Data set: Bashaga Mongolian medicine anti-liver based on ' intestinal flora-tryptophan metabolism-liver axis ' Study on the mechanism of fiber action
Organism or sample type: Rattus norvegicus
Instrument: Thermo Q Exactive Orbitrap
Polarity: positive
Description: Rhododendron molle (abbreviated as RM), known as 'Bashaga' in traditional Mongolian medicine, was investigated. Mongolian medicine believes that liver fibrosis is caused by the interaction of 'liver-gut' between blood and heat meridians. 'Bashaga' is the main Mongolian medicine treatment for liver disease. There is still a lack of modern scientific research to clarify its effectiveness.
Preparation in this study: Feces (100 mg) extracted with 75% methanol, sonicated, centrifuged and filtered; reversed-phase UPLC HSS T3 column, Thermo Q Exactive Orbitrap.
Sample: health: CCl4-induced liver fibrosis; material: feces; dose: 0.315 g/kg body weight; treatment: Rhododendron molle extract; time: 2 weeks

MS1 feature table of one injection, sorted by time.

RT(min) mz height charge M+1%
1.72 197.985 4.4e5 - -
1.72 266.123 4.1e5 - -
1.72 113.024 4.0e5 - -
1.72 161.092 3.7e5 - -
1.72 304.011 3.6e5 - -
1.72 234.097 3.6e5 - -
1.72 150.020 3.4e5 - -
1.72 113.000 3.2e5 - -
1.72 339.012 2.2e5 - -
1.72 258.006 2.2e5 - -
1.72 127.050 2.2e5 - -
1.75 255.134 2.1e6 - -
1.75 244.166 9.4e5 - -
1.75 187.071 5.6e5 - -
1.75 203.103 5.4e5 - -
1.75 366.139 4.8e5 - -
1.75 172.072 4.6e5 - -
1.75 239.081 3.8e5 - -
1.75 303.166 3.5e5 - -
1.75 248.113 3.4e5 - -
1.75 278.980 3.1e5 - -
1.75 220.082 2.9e5 - -
1.75 264.108 2.9e5 - -
1.75 291.119 2.7e5 - -
1.75 240.098 2.5e5 - -
1.75 418.157 2.5e5 - -
1.75 214.964 2.5e5 - -
1.75 299.135 2.3e5 - -
1.75 125.024 2.3e5 - -
1.75 100.076 2.1e5 - -
1.79 140.071 2.4e6 - -
1.79 204.123 1.9e6 - -
1.79 276.119 1.7e6 - -
1.79 190.107 1.6e6 - -
1.79 206.102 1.6e6 - -
1.79 203.150 1.6e6 - -
1.79 205.082 1.5e6 1 7
1.79 202.082 1.5e6 - -
1.79 233.113 1.4e6 - -
1.79 154.050 1.4e6 - -
1.79 320.145 1.4e6 - -
1.79 246.108 1.4e6 - -
1.79 114.067 1.3e6 - -
1.79 149.130 1.1e6 - -
1.79 208.154 1.1e6 - -
1.79 253.129 1.0e6 - -
1.79 249.108 1.0e6 - -
1.79 129.102 8.9e5 - -
1.79 123.056 8.1e5 - -
1.79 227.114 8.1e5 - -
1.79 290.135 8.1e5 - -
1.79 307.150 7.6e5 - -
1.79 188.092 7.1e5 - -
1.79 280.139 7.1e5 - -
1.79 219.170 7.0e5 - -
1.79 259.140 6.7e5 - -
1.79 201.087 6.6e5 - -
1.79 250.128 6.3e5 - -
1.79 184.061 6.3e5 - -
1.79 101.060 6.0e5 - -
1.79 232.118 6.0e5 - -
1.79 142.063 6.0e5 - -
1.79 230.114 5.7e5 - -
1.79 301.151 5.7e5 - -
1.79 236.034 5.7e5 - -
1.79 216.098 5.6e5 - -
1.79 197.056 5.4e5 - -
1.79 337.106 5.4e5 - -
1.79 174.113 5.3e5 - -
1.79 187.108 5.3e5 - -
1.79 128.071 5.2e5 - -
1.79 247.165 5.2e5 - -
1.79 229.129 5.1e5 - -
1.79 222.134 5.1e5 - -
1.79 116.107 5.1e5 - -
1.79 169.061 5.1e5 - -
1.79 389.191 4.8e5 - -
1.79 217.118 4.8e5 - -
1.79 170.081 4.8e5 - -
1.79 220.118 4.6e5 - -
1.79 215.103 4.5e5 - -
1.79 213.100 4.5e5 - -
1.79 171.076 4.3e5 - -
1.79 303.119 4.3e5 - -
1.79 186.087 4.3e5 - -
1.79 218.114 4.2e5 - -
1.79 263.160 4.0e5 - -
1.79 155.081 3.9e5 - -
1.79 185.092 3.9e5 - -
1.79 310.150 3.9e5 - -
1.79 143.082 3.8e5 - -
1.79 186.113 3.7e5 - -
1.79 222.087 3.6e5 - -
1.79 127.087 3.4e5 - -
1.79 172.108 3.3e5 - -
1.79 170.092 3.3e5 - -
1.79 241.118 3.2e5 - -
1.79 239.139 3.1e5 - -
1.79 384.150 3.1e5 - -
1.79 232.129 3.0e5 - -
1.79 289.139 3.0e5 - -
1.79 387.176 3.0e5 - -
1.79 252.144 3.0e5 - -
1.79 188.103 2.6e5 - -
1.79 305.145 2.6e5 - -
1.79 274.103 2.6e5 - -
1.79 196.072 2.6e5 - -
1.79 275.124 2.5e5 - -
1.79 129.055 2.5e5 - -
1.79 213.123 2.4e5 - -
1.79 258.145 2.4e5 - -
1.79 257.149 2.3e5 - -
1.79 260.969 2.2e5 - -
1.79 273.108 2.2e5 - -
1.79 250.093 2.2e5 - -
1.79 256.129 2.2e5 - -
1.82 148.140 2.1e6 - -
1.82 266.160 1.7e6 - -
1.82 231.170 1.1e6 - -
1.82 305.006 1.1e6 - -
1.82 294.155 5.6e5 - -
1.82 168.113 5.6e5 - -
1.82 277.140 5.6e5 - -
1.82 172.097 5.2e5 - -
1.82 231.098 5.0e5 - -
1.82 234.133 4.8e5 - -
1.82 277.012 4.4e5 - -
1.82 216.123 4.3e5 - -
1.82 142.086 4.2e5 - -
1.82 100.932 4.2e5 - -
1.82 272.171 4.1e5 - -
1.82 292.139 4.0e5 - -
1.82 126.066 3.9e5 - -
1.82 308.127 3.9e5 - -
1.82 201.160 3.8e5 - -
1.82 264.144 3.7e5 - -
1.82 233.150 3.7e5 - -
1.82 242.113 3.7e5 - -
1.82 262.129 3.6e5 - -
1.82 175.119 3.5e5 - -
1.82 203.139 3.5e5 - -
1.82 397.042 3.3e5 - -
1.82 115.964 3.2e5 - -
1.82 309.027 3.1e5 - -
1.82 126.092 3.1e5 - -
1.82 288.144 3.0e5 - -
1.82 242.102 3.0e5 - -
1.82 274.187 2.9e5 - -
1.82 232.093 2.9e5 - -
1.82 188.984 2.9e5 - -
1.82 285.144 2.9e5 - -
1.82 246.990 2.7e5 - -
1.82 200.092 2.7e5 - -
1.82 336.155 2.7e5 - -
1.82 202.107 2.5e5 - -
1.82 112.076 2.5e5 - -
1.82 201.123 2.5e5 - -
1.82 200.985 2.5e5 - -
1.82 421.946 2.3e5 - -
1.82 125.071 2.3e5 - -
1.82 216.087 2.2e5 - -
1.86 173.985 1.9e6 - -
1.86 127.980 1.0e6 - -
1.86 146.154 4.3e5 - -
1.86 125.986 4.1e5 - -
1.86 141.953 3.8e5 - -
1.86 114.972 2.4e5 - -
1.90 145.990 4.8e5 - -
2.00 246.862 1.5e6 - -
2.00 184.986 1.3e6 - -
2.00 176.959 9.0e5 - -
2.00 305.899 8.4e5 - -
2.00 158.949 6.3e5 - -
2.00 149.961 6.0e5 - -
2.00 104.964 5.8e5 - -
2.00 186.981 5.4e5 - -
2.00 306.883 5.0e5 - -
2.00 143.963 4.6e5 - -
2.00 262.877 4.6e5 - -
2.00 183.989 4.3e5 - -
2.00 119.951 4.0e5 - -
2.00 150.969 3.3e5 - -
2.00 277.905 2.5e5 - -
2.00 244.867 2.4e5 - -
2.00 159.975 2.4e5 - -
2.00 108.959 2.4e5 - -
2.00 277.860 2.1e5 - -
2.00 303.884 2.0e5 - -
2.00 162.993 2.0e5 - -
2.00 381.800 2.0e5 - -
2.03 276.897 1.7e6 - -
2.03 172.977 1.7e6 - -
2.03 259.894 1.2e6 - -
2.03 282.883 1.0e6 - -
2.03 140.996 9.4e5 - -
2.03 160.970 8.4e5 - -
2.03 116.972 8.3e5 - -
2.03 100.932 7.8e5 - -
2.03 149.940 7.4e5 - -
2.03 146.961 7.3e5 - -
